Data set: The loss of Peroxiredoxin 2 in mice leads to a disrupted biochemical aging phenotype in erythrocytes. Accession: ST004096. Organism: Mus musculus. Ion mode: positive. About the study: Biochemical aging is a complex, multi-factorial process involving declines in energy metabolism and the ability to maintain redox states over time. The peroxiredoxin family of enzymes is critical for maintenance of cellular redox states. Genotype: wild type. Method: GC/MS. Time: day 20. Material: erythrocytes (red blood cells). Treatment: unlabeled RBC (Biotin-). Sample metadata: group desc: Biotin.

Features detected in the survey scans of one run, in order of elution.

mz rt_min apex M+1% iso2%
130.1 12.06 1.0e5 - -
56.1 12.06 8.4e4 - -
217.2 12.06 6.6e4 - -
115.9 12.07 7.0e4 - -
205.7 12.08 6.4e4 - -
148.1 12.08 7.9e4 - -
193.2 12.08 6.7e4 - -
133.0 12.09 9.8e4 - -
147.5 12.11 1.3e5 - -
281.2 12.13 1.3e5 - -
217.2 12.13 8.3e4 - -
387.4 12.14 6.6e4 - -
128.7 12.15 3.1e5 - -
299.2 12.15 2.0e5 - -
115.9 12.15 1.4e5 - -
143.1 12.15 9.2e4 - -
93.0 12.15 7.9e4 - -
230.2 12.15 7.6e4 - -
103.0 12.15 6.5e4 - -
74.2 12.15 3.0e5 - -
315.2 12.15 2.1e5 15 -
57.1 12.15 1.7e5 - -
130.2 12.15 1.4e5 - -
340.5 12.15 1.3e5 - -
94.9 12.15 1.2e5 - -
71.2 12.15 1.2e5 - -
54.2 12.15 1.2e5 - -
215.2 12.15 1.1e5 - -
81.1 12.15 9.8e4 - -
97.0 12.15 9.5e4 - -
187.2 12.15 7.9e4 - -
297.1 12.15 7.7e4 - -
257.2 12.15 7.5e4 - -
300.2 12.15 7.3e4 - -
68.1 12.15 6.8e4 - -
356.3 12.15 6.6e4 - -
61.1 12.15 6.4e4 - -
80.3 12.15 6.3e4 - -
171.1 12.15 6.3e4 - -
131.2 12.16 2.6e5 - -
133.0 12.16 1.8e5 - -
69.1 12.16 1.3e5 - -
201.2 12.16 1.3e5 20 -
79.0 12.16 9.5e4 - -
67.1 12.16 8.7e4 - -
56.1 12.16 7.7e4 - -
83.1 12.16 7.7e4 - -
213.1 12.16 7.1e4 - -
115.1 12.16 6.8e4 - -
70.2 12.16 6.6e4 - -
206.1 12.17 7.2e4 - -
146.4 12.18 8.6e4 - -
72.4 12.19 2.1e5 - -
156.3 12.19 9.0e4 - -
144.1 12.19 2.6e5 - -
116.1 12.19 2.4e5 - -
174.2 12.19 1.4e5 - -
143.4 12.19 1.2e5 - -
160.1 12.19 9.5e4 - -
209.2 12.19 8.2e4 - -
77.0 12.20 9.4e4 - -
191.1 12.20 8.2e4 - -
132.6 12.22 7.2e4 - -
280.9 12.23 1.1e5 - -
217.2 12.23 8.8e4 - -
204.2 12.23 1.5e5 - -
129.3 12.23 7.2e4 - -
386.9 12.23 7.1e4 - -
96.1 12.23 1.0e5 - -
205.2 12.24 7.3e4 - -
77.2 12.25 9.1e4 - -
149.2 12.27 7.1e4 - -
72.2 12.28 9.6e4 - -
209.1 12.30 9.1e4 - -
93.1 12.30 7.4e4 - -
191.1 12.30 7.8e4 - -
115.1 12.30 6.6e4 - -
281.2 12.31 1.1e5 - -
205.8 12.32 6.8e4 - -
299.3 12.34 1.0e5 - -
96.0 12.34 8.8e4 - -
146.2 12.34 6.5e4 - -
204.2 12.35 1.2e5 - -
281.5 12.38 1.0e5 - -
145.2 12.38 6.4e4 - -
340.9 12.39 6.2e4 - -
77.0 12.40 1.4e5 - -
191.1 12.40 1.0e5 - -
149.2 12.40 7.1e4 - -
72.2 12.40 8.1e4 - -
89.1 12.40 8.6e4 - -
97.1 12.40 6.4e4 - -
105.1 12.41 2.8e5 - -
132.7 12.41 1.9e5 - -
56.1 12.41 1.4e5 - -
117.1 12.41 1.1e5 - -
79.1 12.41 1.1e5 - -
134.3 12.41 1.1e5 - -
65.1 12.41 1.0e5 - -
300.9 12.41 9.4e4 - -
89.9 12.41 8.7e4 - -
83.1 12.41 8.5e4 - -
54.3 12.41 7.6e4 - -
301.7 12.41 6.8e4 - -
50.9 12.41 6.4e4 - -
69.1 12.41 2.0e5 - -
119.1 12.41 1.6e5 - -
77.9 12.41 1.3e5 - -
85.2 12.41 1.1e5 - -
96.1 12.41 1.1e5 - -
70.2 12.41 1.0e5 - -
106.0 12.41 9.8e4 - -
301.2 12.41 8.3e4 - -
67.1 12.41 8.1e4 - -
131.2 12.41 6.9e4 - -
103.1 12.41 6.7e4 - -
206.3 12.42 1.0e5 - -
205.4 12.44 7.6e4 - -
74.3 12.45 1.3e5 - -
149.1 12.46 6.2e4 - -
355.0 12.47 8.3e4 - -
221.3 12.48 7.2e4 - -
341.1 12.48 7.0e4 - -
193.1 12.48 6.2e4 - -
93.0 12.50 8.9e4 - -
305.2 12.50 6.4e4 - -
129.2 12.50 1.1e5 - -
315.1 12.50 6.6e4 - -
387.1 12.50 1.6e5 12 -
128.8 12.50 1.0e5 - -
205.2 12.50 9.7e4 - -
297.8 12.50 6.8e4 - -
217.2 12.51 2.3e5 21 9
299.0 12.51 2.1e5 29 -
203.8 12.51 7.2e4 - -
208.1 12.51 1.7e5 - -
59.1 12.53 7.2e4 - -
85.1 12.53 7.6e4 - -
72.1 12.53 7.8e4 - -
146.6 12.54 1.5e5 - -
206.3 12.56 2.3e5 - -
341.0 12.56 6.3e4 - -
209.1 12.57 1.4e5 - -
357.2 12.57 1.4e5 34 20
386.4 12.57 8.1e4 - -
177.1 12.57 6.9e4 - -
221.2 12.57 6.2e4 - -
128.7 12.57 2.2e5 - -
315.2 12.57 2.2e5 30 27
203.5 12.57 1.7e5 - -
218.2 12.57 1.3e5 - -
57.1 12.57 1.3e5 - -
370.3 12.57 9.5e4 - -
56.2 12.57 8.8e4 - -
97.1 12.57 7.3e4 - -
74.1 12.57 3.0e5 - -
191.1 12.57 2.2e5 - -
189.2 12.57 1.3e5 - -
83.2 12.57 1.1e5 - -
243.3 12.57 1.1e5 20 29
298.0 12.57 1.0e5 - -
271.2 12.57 9.8e4 - -
283.3 12.57 8.7e4 - -
71.5 12.57 8.3e4 - -
211.2 12.57 7.9e4 - -
95.5 12.57 7.3e4 - -
155.1 12.57 7.2e4 - -
148.2 12.58 1.8e5 - -
208.1 12.58 1.6e5 - -
72.0 12.58 1.1e5 - -
130.1 12.58 7.0e4 - -
270.2 12.58 6.6e4 - -
145.9 12.58 7.8e4 - -
93.6 12.59 1.8e5 - -
149.0 12.59 1.2e5 - -
116.1 12.59 8.4e4 - -
132.2 12.59 7.7e4 - -
93.1 12.59 2.9e5 - -
55.1 12.59 2.8e5 - -
117.0 12.59 2.7e5 - -
91.1 12.59 2.3e5 - -
80.1 12.59 2.3e5 - -
77.1 12.59 2.3e5 - -
133.0 12.59 1.8e5 - -
105.1 12.59 1.6e5 - -
106.1 12.59 1.5e5 - -
78.0 12.59 1.4e5 - -
81.1 12.59 1.4e5 - -
131.1 12.59 1.3e5 - -
119.0 12.59 1.3e5 - -
145.3 12.59 1.2e5 - -
69.1 12.59 1.2e5 - -
120.2 12.59 1.1e5 - -
150.3 12.59 1.1e5 - -
121.2 12.59 1.0e5 - -
95.1 12.59 9.7e4 - -
146.2 12.59 8.4e4 - -
92.1 12.59 7.9e4 - -
96.1 12.59 7.0e4 - -
94.2 12.59 6.8e4 - -
281.2 12.60 1.6e5 - -
107.2 12.60 7.7e4 - -
66.1 12.60 7.0e4 - -
82.1 12.60 6.4e4 - -
258.3 12.62 2.6e5 29 14
257.4 12.62 1.0e5 - -
206.7 12.65 2.5e5 - -
129.1 12.65 1.1e5 - -
132.8 12.65 9.4e4 - -
72.2 12.66 1.0e5 - -
79.2 12.66 8.5e4 - -
280.6 12.66 8.0e4 - -
95.8 12.66 8.4e4 - -
133.4 12.66 6.7e4 - -
71.1 12.66 6.5e4 - -
57.1 12.67 7.8e4 - -
76.0 12.67 7.0e4 - -
206.3 12.68 9.8e4 - -
209.1 12.69 1.1e5 - -
282.2 12.69 7.2e4 - -
133.3 12.70 7.9e4 - -
191.2 12.71 1.1e5 - -
205.6 12.71 7.1e4 - -
146.7 12.72 2.1e5 - -
95.1 12.72 7.0e4 - -
209.3 12.74 9.2e4 - -
191.2 12.74 8.1e4 - -
205.2 12.74 7.2e4 - -
190.9 12.75 9.7e4 - -
77.0 12.75 8.2e4 - -
341.1 12.79 1.0e5 - -
282.2 12.79 6.5e4 - -
96.1 12.80 9.7e4 - -
281.0 12.82 1.1e5 - -
190.7 12.82 1.1e5 - -
209.1 12.82 9.8e4 - -
193.2 12.82 7.9e4 - -
205.0 12.83 7.3e4 - -
72.6 12.83 6.8e4 - -
145.0 12.83 6.5e4 - -
74.1 12.84 8.8e4 - -
117.0 12.84 7.8e4 - -
206.1 12.84 1.1e5 - -
131.2 12.84 7.3e4 - -
96.1 12.84 9.4e4 - -
146.3 12.84 9.0e4 - -
217.2 12.84 6.6e4 - -
191.3 12.84 6.6e4 - -
245.2 12.85 1.4e5 - -
204.2 12.85 1.0e5 - -
205.3 12.85 7.9e4 - -
282.1 12.86 6.2e4 - -
221.2 12.88 7.9e4 - -
72.3 12.89 9.3e4 - -
128.8 12.89 6.2e4 - -
93.1 12.89 7.0e4 - -
280.8 12.91 1.0e5 - -
72.0 12.91 9.5e4 - -
192.2 12.91 6.6e4 - -
193.1 12.91 6.2e4 - -
55.1 12.92 9.6e4 - -
299.2 12.93 1.1e5 - -
54.8 12.93 6.8e4 - -
282.1 12.94 1.0e5 - -
149.2 12.95 6.9e4 - -
311.6 12.95 7.1e4 - -
95.9 12.96 7.5e4 - -
93.0 12.96 9.1e4 - -
77.2 12.96 7.7e4 - -
129.2 12.97 7.4e4 - -
85.0 12.97 7.2e4 - -
205.2 12.97 6.7e4 - -
204.4 12.97 6.2e4 - -
102.9 12.99 7.1e4 - -
133.1 13.00 1.3e5 - -
298.9 13.01 6.2e4 - -
191.1 13.01 1.0e5 - -
129.1 13.01 1.0e5 - -
311.3 13.01 7.4e4 - -
95.1 13.02 7.9e4 - -
206.0 13.02 6.8e4 - -
135.1 13.02 6.3e4 - -
193.1 13.04 6.5e4 - -
132.2 13.06 1.2e5 - -
104.1 13.06 3.0e5 - -
78.0 13.06 2.0e5 - -
69.2 13.06 1.9e5 - -
56.2 13.06 1.7e5 - -
134.1 13.06 1.4e5 - -
79.1 13.06 1.3e5 - -
77.0 13.06 1.3e5 - -
117.1 13.06 1.2e5 - -
70.2 13.06 1.1e5 - -
106.1 13.06 1.0e5 - -
329.3 13.06 8.7e4 - -
83.2 13.06 7.8e4 - -
192.3 13.06 6.8e4 - -
96.9 13.06 6.4e4 - -
81.1 13.06 6.4e4 - -
90.0 13.07 2.9e5 - -
119.1 13.07 2.1e5 - -
85.1 13.07 1.5e5 - -
103.1 13.07 9.4e4 - -
96.2 13.07 8.5e4 - -
118.1 13.07 7.6e4 - -
282.3 13.07 7.2e4 - -
65.3 13.07 6.7e4 - -
114.9 13.07 6.6e4 - -
71.7 13.07 6.5e4 - -
206.3 13.08 8.5e4 - -
221.2 13.09 9.6e4 - -
372.2 13.09 6.3e4 - -
72.5 13.10 1.5e5 - -
298.8 13.10 1.0e5 - -
429.1 13.10 6.2e4 - -
72.1 13.11 9.0e4 - -
71.2 13.11 1.2e5 - -
57.2 13.11 1.1e5 - -
148.2 13.11 9.9e4 - -
167.0 13.11 6.2e4 - -
149.1 13.11 2.4e5 - -
96.1 13.11 1.1e5 - -
70.2 13.11 7.3e4 - -
341.3 13.12 8.1e4 - -
95.1 13.13 8.2e4 - -
282.1 13.14 9.1e4 - -
145.2 13.15 6.6e4 - -
192.9 13.15 7.5e4 - -
131.1 13.16 9.6e4 - -
74.6 13.16 2.3e5 - -
79.0 13.16 1.4e5 - -
67.0 13.16 9.1e4 - -
117.2 13.16 9.1e4 - -
132.3 13.16 6.6e4 - -
91.0 13.17 9.0e4 - -
191.5 13.17 7.2e4 - -
191.0 13.20 1.3e5 - -
327.1 13.20 6.3e4 30 22
66.2 13.20 7.3e4 - -
130.2 13.20 6.7e4 - -
148.3 13.21 7.2e4 - -
57.3 13.21 7.1e4 - -
129.1 13.21 9.8e4 - -
69.1 13.21 9.5e4 - -
204.1 13.21 6.8e4 - -
371.4 13.22 1.2e5 - -
96.3 13.22 9.3e4 - -
312.3 13.22 1.0e5 - -
76.8 13.23 8.1e4 - -
72.0 13.23 6.5e4 - -
93.1 13.24 6.7e4 - -
57.2 13.24 6.5e4 - -
206.0 13.24 7.6e4 - -
206.5 13.25 1.7e5 - -
325.2 13.25 7.3e4 - -
192.2 13.25 6.4e4 - -
221.1 13.26 1.1e5 - -
222.1 13.26 6.4e4 - -
74.1 13.26 1.2e5 - -
190.6 13.26 6.6e4 - -
311.3 13.26 2.5e5 - -
283.1 13.26 6.2e4 - -
72.4 13.28 1.2e5 - -
429.4 13.29 6.5e4 - -
81.3 13.29 6.3e4 - -
313.4 13.30 7.5e4 - -
267.2 13.31 7.7e4 - -
204.1 13.31 7.1e4 - -
117.1 13.31 6.2e4 - -
146.6 13.32 1.5e5 - -
205.3 13.32 8.2e4 - -
146.3 13.32 9.0e4 - -
193.1 13.33 8.7e4 - -
76.8 13.33 6.6e4 - -
74.6 13.34 1.1e5 - -
149.1 13.35 6.9e4 - -
66.0 13.35 7.1e4 - -
191.1 13.35 1.5e5 - -
280.6 13.35 1.1e5 - -
205.6 13.35 6.5e4 - -
148.1 13.36 9.1e4 - -
273.2 13.36 1.4e5 32 23
155.7 13.36 7.9e4 - -
133.1 13.37 1.3e5 - -
156.3 13.37 7.7e4 - -
317.4 13.37 7.3e4 - -
218.3 13.37 6.3e4 - -
72.2 13.37 1.8e5 - -
548.0 13.37 6.8e4 - -
186.0 13.37 6.6e4 - -
346.3 13.37 6.3e4 - -
76.7 13.38 8.2e4 - -
282.9 13.39 7.7e4 - -
282.2 13.39 8.5e4 - -
311.3 13.40 1.4e5 - -
341.1 13.40 1.5e5 - -
59.0 13.40 9.0e4 - -
146.6 13.41 1.1e5 - -
206.4 13.42 1.6e5 - -
204.3 13.43 7.7e4 - -
